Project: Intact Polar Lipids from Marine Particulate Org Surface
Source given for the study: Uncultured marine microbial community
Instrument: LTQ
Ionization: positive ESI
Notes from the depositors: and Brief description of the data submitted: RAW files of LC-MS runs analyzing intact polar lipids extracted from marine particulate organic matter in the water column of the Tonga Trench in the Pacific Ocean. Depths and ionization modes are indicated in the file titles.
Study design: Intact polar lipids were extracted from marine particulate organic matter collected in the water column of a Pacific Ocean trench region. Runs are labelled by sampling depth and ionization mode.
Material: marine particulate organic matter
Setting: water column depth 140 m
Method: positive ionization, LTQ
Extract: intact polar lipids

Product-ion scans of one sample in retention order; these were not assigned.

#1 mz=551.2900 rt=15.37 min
mass/charge & I(rel) \\
418.220 & 194 \\
419.323 & 496 \\
420.308 & 167 \\
446.763 & 171 \\
447.372 & 176 \\
463.307 & 690 \\
464.273 & 179 \\
474.205 & 917 \\
475.221 & 8012 \\
476.315 & 901 \\
477.256 & 424 \\
478.213 & 698 \\
491.219 & 1269 \\
492.245 & 1968 \\
493.252 & 179 \\
501.172 & 4697 \\
502.258 & 444 \\
519.206 & 9999 \\
520.258 & 956 \\
523.327 & 173 \\
533.286 & 590 \\
536.177 & 358 \\

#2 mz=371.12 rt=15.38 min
mass/charge & I(rel) \\
116.838 & 376 \\
160.963 & 213 \\
194.937 & 4240 \\
196.033 & 234 \\
203.095 & 334 \\
234.789 & 120 \\
236.982 & 240 \\
252.891 & 300 \\
268.946 & 864 \\
286.941 & 330 \\
295.053 & 1514 \\
295.987 & 105 \\
310.953 & 2486 \\
312.030 & 187 \\
314.231 & 283 \\
328.967 & 9999 \\
329.993 & 682 \\
352.984 & 2496 \\
354.019 & 352 \\
355.134 & 167 \\

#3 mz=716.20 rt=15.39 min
mass/charge & I(rel) \\
309.159 & 1687 \\
459.308 & 3435 \\
518.372 & 1182 \\
535.406 & 1460 \\
536.579 & 1500 \\
538.944 & 1260 \\
565.249 & 2522 \\
573.265 & 1499 \\
637.178 & 1512 \\
654.608 & 1230 \\
655.290 & 7167 \\
656.389 & 1761 \\
669.292 & 1429 \\
670.419 & 1470 \\
673.397 & 1507 \\
679.490 & 1594 \\
683.300 & 3408 \\
684.165 & 1608 \\
697.208 & 9999 \\
698.486 & 4030 \\
699.238 & 3591 \\
706.454 & 1546 \\

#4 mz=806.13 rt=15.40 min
mass/charge & I(rel) \\
515.370 & 2199 \\
516.667 & 1269 \\
517.398 & 4399 \\
518.319 & 1198 \\
531.195 & 3071 \\
536.943 & 1207 \\
551.188 & 4150 \\
552.094 & 1207 \\
606.609 & 1210 \\
611.067 & 9999 \\
612.008 & 2544 \\
624.485 & 4233 \\
625.518 & 2788 \\
642.558 & 4106 \\
643.568 & 1164 \\
745.147 & 1127 \\
769.489 & 1072 \\
770.297 & 1066 \\
773.178 & 1610 \\
786.442 & 4931 \\
787.397 & 7270 \\
788.577 & 1465 \\

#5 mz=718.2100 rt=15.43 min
mass/charge & I(rel) \\
279.194 & 917 \\
285.163 & 9999 \\
286.243 & 6161 \\
309.167 & 4685 \\
310.163 & 2170 \\
311.316 & 2381 \\
497.270 & 5371 \\
519.516 & 1053 \\
520.449 & 2241 \\
537.345 & 3025 \\
538.235 & 6991 \\
539.054 & 1459 \\
575.441 & 940 \\
576.582 & 1754 \\
578.305 & 895 \\
579.354 & 1020 \\
603.040 & 906 \\
657.358 & 908 \\
682.409 & 1523 \\
685.296 & 1627 \\
699.307 & 7660 \\
700.298 & 6235 \\

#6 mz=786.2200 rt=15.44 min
mass/charge & I(rel) \\
331.228 & 586 \\
511.538 & 362 \\
549.834 & 389 \\
591.778 & 9999 \\
606.456 & 1268 \\
608.274 & 488 \\
623.346 & 516 \\
624.382 & 757 \\
644.464 & 1172 \\
645.507 & 394 \\
686.633 & 399 \\
687.440 & 389 \\
725.259 & 1200 \\
726.286 & 759 \\
727.333 & 486 \\
749.583 & 403 \\
750.460 & 837 \\
753.268 & 800 \\
754.290 & 928 \\
766.619 & 547 \\
767.403 & 1337 \\
768.622 & 1025 \\

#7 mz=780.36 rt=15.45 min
mass/charge & I(rel) \\
469.277 & 1434 \\
489.497 & 1692 \\
525.335 & 1371 \\
533.163 & 1069 \\
581.829 & 1809 \\
582.829 & 1354 \\
585.270 & 5253 \\
599.297 & 6210 \\
600.473 & 4751 \\
603.154 & 1207 \\
617.499 & 4135 \\
682.494 & 2256 \\
683.336 & 1127 \\
718.820 & 1575 \\
735.459 & 2361 \\
744.457 & 1466 \\
747.373 & 3776 \\
748.353 & 2602 \\
761.333 & 9999 \\
762.398 & 5414 \\
763.427 & 1111 \\
778.857 & 1623 \\

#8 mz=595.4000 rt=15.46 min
mass/charge & I(rel) \\
349.193 & 1931 \\
350.188 & 139 \\
354.278 & 100 \\
365.776 & 160 \\
367.076 & 108 \\
384.117 & 370 \\
401.040 & 254 \\
501.272 & 836 \\
502.275 & 118 \\
519.258 & 155 \\
551.299 & 9999 \\
552.295 & 978 \\
563.186 & 3662 \\
564.275 & 525 \\
567.257 & 135 \\
576.548 & 1236 \\
577.296 & 1102 \\
578.228 & 165 \\

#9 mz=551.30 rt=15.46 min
mass/charge & I(rel) \\
419.265 & 424 \\
420.357 & 334 \\
447.354 & 143 \\
463.227 & 844 \\
464.267 & 153 \\
474.128 & 370 \\
475.262 & 5131 \\
476.315 & 603 \\
477.300 & 267 \\
478.336 & 485 \\
479.229 & 270 \\
491.236 & 606 \\
492.291 & 1902 \\
493.282 & 226 \\
501.214 & 5161 \\
502.340 & 536 \\
505.278 & 130 \\
519.268 & 9999 \\
520.290 & 638 \\
533.287 & 329 \\
534.379 & 131 \\
536.327 & 337 \\

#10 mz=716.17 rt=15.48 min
mass/charge & I(rel) \\
285.144 & 9999 \\
309.360 & 3076 \\
459.218 & 2856 \\
506.901 & 2452 \\
519.654 & 3818 \\
537.117 & 3100 \\
554.393 & 1948 \\
573.507 & 1955 \\
575.626 & 1946 \\
629.373 & 1616 \\
655.273 & 7724 \\
656.096 & 2505 \\
669.267 & 1965 \\
671.279 & 2217 \\
672.054 & 1581 \\
683.257 & 2425 \\
684.300 & 1644 \\
685.179 & 2406 \\
696.536 & 1997 \\
697.389 & 9467 \\
698.563 & 7553 \\
699.536 & 3315 \\

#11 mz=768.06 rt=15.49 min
mass/charge & I(rel) \\
467.342 & 2116 \\
493.287 & 1944 \\
495.429 & 5463 \\
510.387 & 1671 \\
521.517 & 6567 \\
522.462 & 2790 \\
568.409 & 1997 \\
572.887 & 2610 \\
586.400 & 7089 \\
604.607 & 3012 \\
605.452 & 7348 \\
625.533 & 2905 \\
626.286 & 1691 \\
627.335 & 2023 \\
668.536 & 3855 \\
670.528 & 3086 \\
734.380 & 2273 \\
735.623 & 2693 \\
736.496 & 2051 \\
748.431 & 6284 \\
749.443 & 9999 \\
750.498 & 3418 \\

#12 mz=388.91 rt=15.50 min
mass/charge & I(rel) \\
173.067 & 894 \\
185.074 & 811 \\
195.017 & 1058 \\
209.152 & 951 \\
217.047 & 1031 \\
283.330 & 1037 \\
287.952 & 1047 \\
342.274 & 1417 \\
344.246 & 829 \\
345.201 & 772 \\
346.238 & 1310 \\
352.342 & 851 \\
354.309 & 1372 \\
355.817 & 861 \\
359.800 & 1268 \\
360.731 & 1628 \\
362.075 & 1091 \\
370.388 & 5463 \\
371.192 & 9999 \\
372.210 & 5068 \\
373.119 & 879 \\
387.229 & 1608 \\

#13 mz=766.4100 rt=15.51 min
mass/charge & I(rel) \\
489.493 & 2595 \\
521.446 & 1858 \\
567.453 & 3344 \\
568.587 & 1587 \\
585.550 & 3894 \\
586.469 & 1925 \\
603.480 & 3503 \\
604.311 & 1199 \\
605.599 & 1670 \\
624.599 & 3051 \\
668.588 & 3364 \\
686.679 & 1854 \\
705.177 & 1218 \\
707.382 & 1427 \\
720.589 & 1265 \\
733.360 & 1677 \\
734.482 & 4658 \\
735.548 & 1190 \\
747.152 & 7006 \\
748.376 & 9999 \\
749.368 & 1892 \\
764.836 & 1678 \\

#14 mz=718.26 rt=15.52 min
mass/charge & I(rel) \\
285.293 & 3056 \\
286.266 & 2182 \\
309.269 & 1142 \\
409.278 & 965 \\
467.195 & 937 \\
497.131 & 9999 \\
498.263 & 1449 \\
519.570 & 1136 \\
524.754 & 1412 \\
537.316 & 2431 \\
538.408 & 3130 \\
556.482 & 1295 \\
567.300 & 942 \\
576.651 & 1675 \\
658.352 & 965 \\
682.243 & 4233 \\
685.239 & 1062 \\
686.245 & 1220 \\
691.419 & 953 \\
699.458 & 6064 \\
700.336 & 5971 \\
701.319 & 1363 \\

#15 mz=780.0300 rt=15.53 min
mass/charge & I(rel) \\
452.204 & 781 \\
469.573 & 1164 \\
580.455 & 3503 \\
581.596 & 1106 \\
585.212 & 4170 \\
586.643 & 799 \\
598.470 & 9999 \\
599.548 & 3440 \\
600.501 & 1821 \\
616.501 & 3886 \\
617.550 & 1021 \\
618.429 & 880 \\
623.667 & 1377 \\
682.494 & 2112 \\
700.618 & 839 \\
719.379 & 779 \\
744.252 & 1019 \\
746.729 & 1825 \\
748.228 & 1860 \\
760.460 & 5385 \\
761.430 & 4892 \\
762.254 & 3081 \\

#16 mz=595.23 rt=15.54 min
mass/charge & I(rel) \\
349.157 & 1654 \\
350.289 & 127 \\
354.254 & 134 \\
384.064 & 320 \\
401.107 & 121 \\
501.265 & 425 \\
519.255 & 100 \\
551.254 & 9999 \\
552.347 & 562 \\
563.221 & 1997 \\
564.230 & 206 \\
567.240 & 130 \\
576.481 & 1049 \\
577.300 & 951 \\

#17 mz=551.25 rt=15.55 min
mass/charge & I(rel) \\
405.234 & 146 \\
419.245 & 377 \\
420.180 & 108 \\
447.326 & 121 \\
463.232 & 872 \\
464.291 & 108 \\
474.578 & 556 \\
475.280 & 3877 \\
476.261 & 274 \\
477.252 & 174 \\
478.323 & 416 \\
491.207 & 304 \\
492.322 & 1798 \\
501.209 & 5532 \\
502.270 & 252 \\
519.260 & 9999 \\
520.310 & 340 \\
523.279 & 113 \\
533.162 & 137 \\
536.226 & 370 \\

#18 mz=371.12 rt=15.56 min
mass/charge & I(rel) \\
116.922 & 399 \\
160.932 & 182 \\
194.942 & 3901 \\
195.967 & 267 \\
203.002 & 345 \\
234.832 & 137 \\
237.004 & 291 \\
252.809 & 308 \\
268.879 & 881 \\
286.898 & 286 \\
294.952 & 1354 \\
296.015 & 104 \\
310.928 & 2419 \\
311.993 & 215 \\
314.169 & 212 \\
328.981 & 9999 \\
329.964 & 712 \\
352.998 & 2688 \\
354.011 & 317 \\
355.193 & 123 \\

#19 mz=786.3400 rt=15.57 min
mass/charge & I(rel) \\
331.170 & 357 \\
332.141 & 377 \\
548.808 & 271 \\
591.810 & 9999 \\
606.443 & 1068 \\
623.330 & 584 \\
624.576 & 506 \\
644.555 & 1048 \\
686.100 & 353 \\
687.667 & 328 \\
725.218 & 1308 \\
726.253 & 752 \\
727.255 & 366 \\
728.281 & 316 \\
729.282 & 296 \\
742.651 & 261 \\
750.075 & 300 \\
753.502 & 461 \\
754.407 & 822 \\
755.234 & 276 \\
767.268 & 1075 \\
768.398 & 1052 \\

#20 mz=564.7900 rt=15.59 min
mass/charge & I(rel) \\
320.248 & 952 \\
338.188 & 1964 \\
352.229 & 994 \\
353.192 & 1351 \\
370.989 & 652 \\
477.292 & 1009 \\
491.212 & 785 \\
501.216 & 1028 \\
503.187 & 1120 \\
504.258 & 710 \\
517.245 & 1268 \\
519.240 & 2536 \\
520.240 & 961 \\
521.252 & 980 \\
528.374 & 677 \\
535.127 & 2973 \\
536.267 & 1198 \\
537.235 & 1077 \\
545.260 & 8027 \\
546.307 & 9999 \\
547.277 & 4233 \\
548.281 & 628 \\

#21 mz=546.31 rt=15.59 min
mass/charge & I(rel) \\
306.214 & 1258 \\
320.148 & 5571 \\
321.338 & 877 \\
324.253 & 1896 \\
338.200 & 6972 \\
362.227 & 1449 \\
486.427 & 836 \\
487.275 & 2257 \\
488.297 & 1085 \\
489.145 & 1256 \\
499.359 & 862 \\
501.302 & 1052 \\
502.265 & 1272 \\
503.214 & 1111 \\
516.236 & 1210 \\
517.292 & 3825 \\
518.254 & 1994 \\
519.366 & 1079 \\
527.429 & 1682 \\
528.384 & 9999 \\
529.377 & 1645 \\
530.319 & 989 \\

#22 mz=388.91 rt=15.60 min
mass/charge & I(rel) \\
132.002 & 400 \\
178.064 & 449 \\
190.104 & 426 \\
193.964 & 680 \\
195.004 & 577 \\
209.109 & 746 \\
223.066 & 1465 \\
238.042 & 575 \\
283.303 & 1267 \\
284.136 & 425 \\
297.001 & 375 \\
310.346 & 429 \\
323.906 & 377 \\
326.296 & 648 \\
328.230 & 666 \\
345.150 & 486 \\
346.179 & 796 \\
347.107 & 703 \\
353.322 & 612 \\
370.797 & 9999 \\
374.243 & 1300 \\
375.160 & 521 \\

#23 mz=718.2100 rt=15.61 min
mass/charge & I(rel) \\
285.216 & 2121 \\
286.279 & 912 \\
287.073 & 926 \\
309.385 & 928 \\
310.276 & 1232 \\
497.333 & 6943 \\
520.215 & 1470 \\
524.864 & 1300 \\
538.334 & 3449 \\
556.515 & 1659 \\
565.065 & 3496 \\
573.292 & 1544 \\
574.305 & 908 \\
602.898 & 1008 \\
657.164 & 1575 \\
658.188 & 1424 \\
682.346 & 934 \\
685.032 & 2690 \\
698.697 & 1892 \\
699.354 & 9999 \\
700.441 & 6118 \\
701.424 & 1153 \\

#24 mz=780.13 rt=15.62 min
mass/charge & I(rel) \\
568.658 & 1775 \\
580.541 & 1658 \\
582.407 & 4087 \\
584.731 & 2810 \\
585.374 & 9579 \\
586.421 & 2453 \\
598.498 & 8285 \\
599.524 & 5253 \\
600.572 & 3181 \\
616.421 & 5546 \\
618.429 & 1451 \\
639.915 & 2041 \\
661.425 & 1348 \\
719.713 & 2285 \\
736.629 & 2250 \\
744.270 & 2319 \\
747.450 & 1813 \\
748.497 & 1356 \\
749.455 & 1918 \\
760.674 & 9550 \\
761.606 & 9999 \\
762.576 & 3891 \\

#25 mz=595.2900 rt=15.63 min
mass/charge & I(rel) \\
349.122 & 1263 \\
350.229 & 220 \\
365.908 & 125 \\
384.002 & 239 \\
501.262 & 192 \\
551.269 & 9999 \\
552.373 & 1806 \\
559.338 & 158 \\
563.207 & 849 \\
564.308 & 213 \\
576.516 & 758 \\
577.283 & 707 \\
578.247 & 228 \\

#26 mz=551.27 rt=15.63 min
mass/charge & I(rel) \\
405.324 & 158 \\
419.218 & 399 \\
420.276 & 207 \\
463.206 & 845 \\
464.216 & 106 \\
475.193 & 3676 \\
476.320 & 402 \\
477.246 & 157 \\
478.252 & 499 \\
479.231 & 152 \\
491.162 & 308 \\
492.246 & 1761 \\
493.294 & 132 \\
501.230 & 6098 \\
502.268 & 450 \\
519.239 & 9999 \\
520.170 & 989 \\
533.222 & 106 \\
536.277 & 432 \\
551.273 & 774 \\

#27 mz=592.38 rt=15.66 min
mass/charge & I(rel) \\
334.193 & 1058 \\
352.231 & 2973 \\
353.159 & 138 \\
397.057 & 202 \\
531.153 & 740 \\
532.179 & 363 \\
533.235 & 199 \\
534.300 & 117 \\
547.130 & 127 \\
549.549 & 135 \\
556.510 & 905 \\
559.260 & 236 \\
563.128 & 198 \\
565.231 & 102 \\
574.374 & 9999 \\
575.344 & 629 \\

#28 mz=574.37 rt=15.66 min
mass/charge & I(rel) \\
240.240 & 377 \\
334.222 & 7060 \\
335.333 & 424 \\
352.220 & 8886 \\
353.140 & 296 \\
376.273 & 2380 \\
543.300 & 109 \\
556.437 & 9999 \\
557.411 & 716 \\

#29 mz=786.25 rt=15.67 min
mass/charge & I(rel) \\
332.224 & 298 \\
549.939 & 495 \\
591.834 & 9999 \\
606.401 & 918 \\
607.739 & 326 \\
608.874 & 345 \\
623.223 & 503 \\
624.510 & 666 \\
644.436 & 1380 \\
645.521 & 293 \\
688.511 & 402 \\
725.214 & 2215 \\
726.259 & 1654 \\
727.228 & 310 \\
750.397 & 701 \\
753.507 & 527 \\
754.517 & 809 \\
766.763 & 509 \\
767.564 & 900 \\
768.472 & 1368 \\
769.404 & 319 \\
772.459 & 348 \\

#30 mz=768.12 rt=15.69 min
mass/charge & I(rel) \\
467.379 & 1692 \\
489.410 & 1479 \\
493.328 & 1992 \\
495.460 & 5468 \\
507.298 & 1361 \\
521.463 & 6816 \\
522.471 & 1725 \\
568.529 & 1842 \\
574.939 & 2236 \\
586.454 & 2876 \\
587.551 & 3271 \\
605.345 & 9433 \\
625.577 & 2041 \\
627.103 & 2115 \\
668.392 & 2209 \\
670.524 & 2810 \\
707.153 & 1958 \\
734.534 & 2395 \\
735.584 & 1692 \\
748.741 & 9999 \\
749.564 & 4448 \\
750.617 & 2469 \\

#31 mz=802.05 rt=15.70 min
mass/charge & I(rel) \\
496.427 & 1831 \\
522.439 & 2036 \\
563.124 & 1644 \\
606.435 & 3518 \\
607.295 & 2981 \\
620.608 & 1770 \\
638.487 & 2346 \\
640.539 & 3034 \\
659.655 & 1672 \\
700.431 & 1625 \\
702.611 & 2937 \\
704.577 & 1620 \\
729.211 & 1688 \\
757.352 & 1698 \\
765.357 & 1610 \\
768.391 & 6562 \\
769.672 & 3642 \\
782.695 & 9999 \\
783.623 & 2629 \\
784.520 & 3515 \\
787.399 & 2514 \\
792.209 & 3142 \\

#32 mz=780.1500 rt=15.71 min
mass/charge & I(rel) \\
580.555 & 4145 \\
581.650 & 1282 \\
582.538 & 1678 \\
585.408 & 5361 \\
587.196 & 1915 \\
597.031 & 1200 \\
598.399 & 6244 \\
599.490 & 2291 \\
600.534 & 2450 \\
616.085 & 3195 \\
616.798 & 1435 \\
617.459 & 1628 \\
661.573 & 1355 \\
680.714 & 1237 \\
682.651 & 3986 \\
719.073 & 2431 \\
720.550 & 1169 \\
748.548 & 1634 \\
760.532 & 4182 \\
761.472 & 9999 \\
762.495 & 3789 \\
764.656 & 1182 \\

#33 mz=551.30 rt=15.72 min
mass/charge & I(rel) \\
405.221 & 122 \\
419.275 & 348 \\
420.304 & 235 \\
463.237 & 917 \\
464.296 & 189 \\
474.187 & 109 \\
475.238 & 3510 \\
476.330 & 729 \\
477.431 & 153 \\
478.323 & 393 \\
479.324 & 126 \\
491.221 & 280 \\
492.303 & 1883 \\
493.292 & 453 \\
501.222 & 6147 \\
502.348 & 1470 \\
519.248 & 9999 \\
520.281 & 2231 \\
536.307 & 371 \\
537.349 & 123 \\

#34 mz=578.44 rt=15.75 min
mass/charge & I(rel) \\
320.214 & 1307 \\
321.333 & 178 \\
338.209 & 3134 \\
339.289 & 367 \\
352.269 & 386 \\
353.308 & 205 \\
501.334 & 104 \\
517.258 & 290 \\
518.369 & 146 \\
519.215 & 206 \\
533.284 & 144 \\
542.391 & 881 \\
543.383 & 361 \\
549.195 & 164 \\
559.505 & 682 \\
560.421 & 9999 \\
561.378 & 3161 \\

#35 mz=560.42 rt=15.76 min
mass/charge & I(rel) \\
240.303 & 275 \\
320.222 & 7050 \\
321.240 & 882 \\
334.200 & 576 \\
335.311 & 145 \\
338.189 & 8798 \\
339.301 & 1036 \\
352.250 & 776 \\
362.277 & 2151 \\
363.291 & 252 \\
376.282 & 163 \\
542.379 & 9999 \\
543.424 & 2143 \\

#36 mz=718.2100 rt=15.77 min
mass/charge & I(rel) \\
285.175 & 3044 \\
286.322 & 2727 \\
309.762 & 1846 \\
497.378 & 3708 \\
499.846 & 870 \\
517.321 & 819 \\
520.454 & 2148 \\
524.991 & 1186 \\
538.515 & 3940 \\
556.611 & 2507 \\
565.112 & 2012 \\
566.137 & 794 \\
576.573 & 1932 \\
640.709 & 845 \\
674.864 & 789 \\
682.249 & 1191 \\
685.253 & 1994 \\
686.381 & 940 \\
698.695 & 1512 \\
699.330 & 9999 \\
700.252 & 9789 \\
701.317 & 998 \\

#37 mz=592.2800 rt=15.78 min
mass/charge & I(rel) \\
334.213 & 1000 \\
352.178 & 2228 \\
355.205 & 102 \\
397.085 & 308 \\
516.460 & 115 \\
519.162 & 129 \\
531.195 & 1251 \\
532.226 & 506 \\
533.227 & 177 \\
547.323 & 235 \\
549.197 & 109 \\
556.474 & 786 \\
559.161 & 241 \\
560.106 & 116 \\
563.139 & 271 \\
564.253 & 125 \\
565.300 & 139 \\
574.336 & 9999 \\
575.297 & 398 \\

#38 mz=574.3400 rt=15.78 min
mass/charge & I(rel) \\
205.164 & 103 \\
252.237 & 153 \\
264.155 & 178 \\
278.202 & 137 \\
320.320 & 133 \\
334.230 & 7026 \\
338.301 & 102 \\
352.286 & 8612 \\
376.211 & 2243 \\
556.446 & 9999 \\
557.296 & 109 \\

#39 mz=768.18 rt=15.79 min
mass/charge & I(rel) \\
493.452 & 1161 \\
495.426 & 4421 \\
496.420 & 1841 \\
521.454 & 4709 \\
522.531 & 1246 \\
523.449 & 1104 \\
568.624 & 1161 \\
573.031 & 1483 \\
586.494 & 2021 \\
587.507 & 2737 \\
604.204 & 1127 \\
605.415 & 9999 \\
626.375 & 1020 \\
637.668 & 1027 \\
669.844 & 1488 \\
670.737 & 2190 \\
731.181 & 1660 \\
735.448 & 2115 \\
736.436 & 2102 \\
748.608 & 2475 \\
749.425 & 7338 \\
750.388 & 4121 \\

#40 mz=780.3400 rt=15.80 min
mass/charge & I(rel) \\
283.287 & 1125 \\
535.679 & 1006 \\
581.532 & 1468 \\
582.476 & 3918 \\
585.273 & 6811 \\
586.395 & 1256 \\
587.348 & 983 \\
596.137 & 1129 \\
599.707 & 3293 \\
600.614 & 3701 \\
603.241 & 1062 \\
617.526 & 1769 \\
639.521 & 1017 \\
678.847 & 1041 \\
682.412 & 1830 \\
700.602 & 2822 \\
719.395 & 1490 \\
735.174 & 1446 \\
743.527 & 1902 \\
747.281 & 1511 \\
761.293 & 9999 \\
762.456 & 6679 \\

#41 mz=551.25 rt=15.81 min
mass/charge & I(rel) \\
419.204 & 368 \\
420.268 & 170 \\
447.353 & 147 \\
463.309 & 762 \\
464.234 & 198 \\
475.249 & 3264 \\
476.227 & 322 \\
477.264 & 192 \\
478.231 & 329 \\
479.311 & 116 \\
491.389 & 309 \\
492.318 & 1542 \\
493.270 & 147 \\
501.204 & 5761 \\
502.299 & 624 \\
519.233 & 9999 \\
520.191 & 1051 \\
536.215 & 359 \\

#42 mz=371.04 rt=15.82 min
mass/charge & I(rel) \\
116.884 & 396 \\
161.000 & 206 \\
194.960 & 4157 \\
196.087 & 194 \\
203.066 & 381 \\
234.858 & 118 \\
237.122 & 289 \\
252.791 & 358 \\
268.875 & 861 \\
286.945 & 287 \\
295.002 & 1343 \\
295.973 & 151 \\
311.045 & 2485 \\
312.021 & 149 \\
312.981 & 138 \\
314.190 & 156 \\
328.955 & 9999 \\
329.963 & 572 \\
353.034 & 2602 \\
354.081 & 348 \\

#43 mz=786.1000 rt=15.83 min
mass/charge & I(rel) \\
331.168 & 667 \\
332.294 & 426 \\
591.313 & 1286 \\
591.954 & 9999 \\
605.435 & 603 \\
606.484 & 1555 \\
608.622 & 561 \\
623.553 & 737 \\
624.507 & 598 \\
643.476 & 780 \\
644.555 & 648 \\
686.623 & 476 \\
725.257 & 3379 \\
726.233 & 1837 \\
727.304 & 878 \\
750.480 & 601 \\
752.788 & 572 \\
753.502 & 682 \\
754.563 & 553 \\
766.495 & 907 \\
767.458 & 1725 \\
768.468 & 1252 \\

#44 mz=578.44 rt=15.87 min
mass/charge & I(rel) \\
320.217 & 1192 \\
321.224 & 196 \\
334.252 & 109 \\
338.215 & 2854 \\
339.323 & 416 \\
352.305 & 370 \\
353.308 & 125 \\
517.286 & 219 \\
518.293 & 178 \\
519.250 & 143 \\
533.325 & 136 \\
542.386 & 1100 \\
543.489 & 323 \\
547.275 & 100 \\
549.159 & 166 \\
551.302 & 131 \\
559.434 & 408 \\
560.372 & 9999 \\
561.397 & 2973 \\

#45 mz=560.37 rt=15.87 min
mass/charge & I(rel) \\
240.216 & 259 \\
320.200 & 6625 \\
321.166 & 482 \\
334.349 & 708 \\
338.217 & 9027 \\
339.319 & 668 \\
352.255 & 849 \\
362.189 & 2157 \\
363.245 & 307 \\
376.159 & 205 \\
542.398 & 9999 \\
543.467 & 1528 \\

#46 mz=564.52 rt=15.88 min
mass/charge & I(rel) \\
306.237 & 283 \\
320.191 & 964 \\
321.294 & 199 \\
324.203 & 876 \\
338.195 & 2649 \\
339.287 & 381 \\
352.290 & 193 \\
353.252 & 222 \\
370.981 & 2839 \\
477.171 & 270 \\
503.240 & 183 \\
517.229 & 173 \\
519.304 & 346 \\
521.308 & 209 \\
528.401 & 878 \\
529.421 & 319 \\
535.273 & 375 \\
536.249 & 245 \\
537.277 & 204 \\
545.317 & 1009 \\
546.391 & 9999 \\
547.333 & 2905 \\

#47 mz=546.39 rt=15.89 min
mass/charge & I(rel) \\
226.186 & 205 \\
306.217 & 2036 \\
320.188 & 5463 \\
321.244 & 236 \\
324.206 & 2463 \\
335.217 & 166 \\
338.225 & 7436 \\
339.204 & 199 \\
348.316 & 455 \\
362.232 & 1938 \\
363.370 & 176 \\
486.451 & 145 \\
487.328 & 183 \\
489.382 & 152 \\
502.408 & 152 \\
517.293 & 587 \\
518.221 & 312 \\
519.339 & 193 \\
527.170 & 190 \\
528.381 & 9999 \\
529.354 & 1071 \\
530.189 & 156 \\

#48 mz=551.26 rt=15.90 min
mass/charge & I(rel) \\
405.072 & 102 \\
419.187 & 413 \\
420.302 & 140 \\
447.319 & 112 \\
463.223 & 981 \\
475.205 & 3244 \\
476.414 & 198 \\
477.314 & 154 \\
478.271 & 375 \\
491.292 & 276 \\
492.262 & 1797 \\
493.388 & 107 \\
501.208 & 6674 \\
502.357 & 170 \\
519.250 & 9999 \\
520.281 & 411 \\
536.275 & 403 \\

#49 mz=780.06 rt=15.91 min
mass/charge & I(rel) \\
580.508 & 4345 \\
581.552 & 1855 \\
582.665 & 3025 \\
585.281 & 5268 \\
586.329 & 3254 \\
598.429 & 9999 \\
599.547 & 3125 \\
600.435 & 2042 \\
616.419 & 6035 \\
624.550 & 2218 \\
637.538 & 2663 \\
661.564 & 2717 \\
682.605 & 2885 \\
700.412 & 2086 \\
720.613 & 1875 \\
743.864 & 3242 \\
746.509 & 1981 \\
747.313 & 2084 \\
748.468 & 4077 \\
760.541 & 9447 \\
761.373 & 9066 \\
762.464 & 3100 \\

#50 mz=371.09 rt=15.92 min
mass/charge & I(rel) \\
116.958 & 323 \\
160.935 & 228 \\
194.980 & 4013 \\
196.017 & 190 \\
203.013 & 243 \\
234.920 & 102 \\
237.038 & 242 \\
252.802 & 373 \\
268.911 & 948 \\
286.933 & 299 \\
294.955 & 1378 \\
310.956 & 2246 \\
311.969 & 207 \\
314.192 & 251 \\
328.942 & 9999 \\
329.979 & 549 \\
352.978 & 2436 \\
353.936 & 294 \\

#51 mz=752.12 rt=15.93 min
mass/charge & I(rel) \\
262.287 & 1350 \\
308.289 & 826 \\
469.330 & 1086 \\
540.476 & 1310 \\
541.504 & 1060 \\
552.514 & 3152 \\
553.530 & 1835 \\
554.757 & 821 \\
558.175 & 2446 \\
570.447 & 9999 \\
571.463 & 5624 \\
572.537 & 1798 \\
588.482 & 3996 \\
589.573 & 2335 \\
653.551 & 1122 \\
654.566 & 2046 \\
692.966 & 1103 \\
719.430 & 2038 \\
720.530 & 1109 \\
732.521 & 3000 \\
733.530 & 4523 \\
734.424 & 2060 \\

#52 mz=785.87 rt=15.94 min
mass/charge & I(rel) \\
331.244 & 2607 \\
333.175 & 685 \\
587.413 & 609 \\
591.248 & 1492 \\
591.985 & 8622 \\
605.400 & 4553 \\
606.439 & 734 \\
623.327 & 851 \\
624.412 & 816 \\
643.399 & 3178 \\
644.532 & 618 \\
686.580 & 862 \\
725.112 & 9999 \\
726.291 & 4284 \\
748.862 & 725 \\
749.546 & 1783 \\
752.346 & 2008 \\
753.353 & 1022 \\
754.412 & 607 \\
766.409 & 4367 \\
767.434 & 2693 \\
768.441 & 836 \\

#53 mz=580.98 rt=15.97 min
mass/charge & I(rel) \\
320.208 & 408 \\
321.242 & 430 \\
322.250 & 229 \\
338.221 & 1454 \\
339.158 & 1229 \\
340.186 & 575 \\
344.200 & 305 \\
519.338 & 456 \\
520.325 & 360 \\
521.301 & 231 \\
535.215 & 201 \\
536.269 & 236 \\
537.278 & 511 \\
543.399 & 725 \\
544.450 & 196 \\
549.255 & 272 \\
551.267 & 270 \\
553.224 & 197 \\
561.439 & 9999 \\
562.418 & 2541 \\
563.271 & 733 \\
579.273 & 197 \\

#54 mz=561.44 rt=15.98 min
mass/charge & I(rel) \\
240.183 & 219 \\
241.287 & 161 \\
250.051 & 131 \\
320.227 & 3266 \\
321.216 & 3491 \\
322.215 & 912 \\
334.302 & 267 \\
335.306 & 326 \\
338.168 & 3613 \\
339.179 & 4931 \\
340.280 & 893 \\
352.284 & 387 \\
353.260 & 552 \\
362.305 & 958 \\
363.207 & 1025 \\
364.257 & 173 \\
376.240 & 124 \\
377.305 & 221 \\
516.277 & 143 \\
543.445 & 9999 \\
544.543 & 2168 \\

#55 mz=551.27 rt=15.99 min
mass/charge & I(rel) \\
405.212 & 143 \\
419.243 & 429 \\
420.224 & 183 \\
447.237 & 119 \\
463.197 & 905 \\
464.327 & 105 \\
475.257 & 3293 \\
476.251 & 130 \\
477.226 & 165 \\
478.281 & 500 \\
491.186 & 208 \\
492.232 & 1622 \\
501.183 & 6288 \\
502.240 & 402 \\
519.257 & 9999 \\
520.263 & 462 \\
536.261 & 493 \\

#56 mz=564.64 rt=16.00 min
mass/charge & I(rel) \\
306.249 & 308 \\
320.242 & 962 \\
321.197 & 179 \\
324.195 & 829 \\
325.270 & 119 \\
338.207 & 2187 \\
339.307 & 322 \\
353.236 & 144 \\
371.069 & 3091 \\
503.279 & 143 \\
517.137 & 137 \\
519.236 & 316 \\
520.302 & 116 \\
521.217 & 118 \\
528.383 & 1049 \\
529.386 & 351 \\
535.274 & 330 \\
536.239 & 139 \\
537.219 & 216 \\
545.491 & 856 \\
546.376 & 9999 \\
547.351 & 3332 \\

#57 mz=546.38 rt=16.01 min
mass/charge & I(rel) \\
226.178 & 197 \\
306.207 & 2014 \\
320.194 & 5512 \\
321.253 & 248 \\
324.194 & 2700 \\
338.190 & 7172 \\
339.320 & 229 \\
348.257 & 650 \\
362.217 & 1957 \\
486.247 & 116 \\
487.231 & 170 \\
488.415 & 114 \\
499.223 & 186 \\
501.218 & 198 \\
503.231 & 161 \\
516.189 & 206 \\
517.217 & 556 \\
518.266 & 282 \\
519.304 & 107 \\
527.213 & 181 \\
528.402 & 9999 \\
529.378 & 661 \\

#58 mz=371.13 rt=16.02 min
mass/charge & I(rel) \\
116.928 & 377 \\
158.904 & 114 \\
161.033 & 129 \\
194.973 & 3913 \\
196.076 & 216 \\
203.109 & 294 \\
234.844 & 117 \\
237.082 & 253 \\
252.807 & 411 \\
268.945 & 807 \\
286.880 & 253 \\
294.994 & 1217 \\
310.932 & 2491 \\
312.044 & 238 \\
312.897 & 149 \\
314.177 & 259 \\
328.972 & 9999 \\
330.023 & 715 \\
352.992 & 2346 \\
354.074 & 345 \\
355.018 & 122 \\

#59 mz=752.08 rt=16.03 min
mass/charge & I(rel) \\
469.231 & 1238 \\
514.133 & 1640 \\
540.654 & 1120 \\
552.462 & 2612 \\
553.569 & 2605 \\
554.512 & 1197 \\
569.854 & 1306 \\
570.475 & 9999 \\
571.470 & 6533 \\
572.466 & 1894 \\
588.366 & 4145 \\
589.520 & 2159 \\
609.491 & 2265 \\
652.717 & 1610 \\
654.465 & 2419 \\
672.376 & 1496 \\
718.527 & 1597 \\
720.174 & 1328 \\
721.107 & 1543 \\
732.541 & 3125 \\
733.468 & 4316 \\
734.600 & 3213 \\

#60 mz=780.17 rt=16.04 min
mass/charge & I(rel) \\
452.289 & 1975 \\
453.215 & 1544 \\
580.477 & 3042 \\
581.503 & 1844 \\
582.351 & 1500 \\
585.284 & 3752 \\
586.513 & 1996 \\
598.452 & 5087 \\
599.499 & 5200 \\
600.525 & 4223 \\
616.365 & 2239 \\
617.381 & 3054 \\
682.480 & 1739 \\
699.221 & 1415 \\
718.900 & 1459 \\
742.794 & 1373 \\
747.088 & 1993 \\
748.269 & 2328 \\
751.405 & 1675 \\
760.645 & 6762 \\
761.608 & 9999 \\
762.541 & 3010 \\
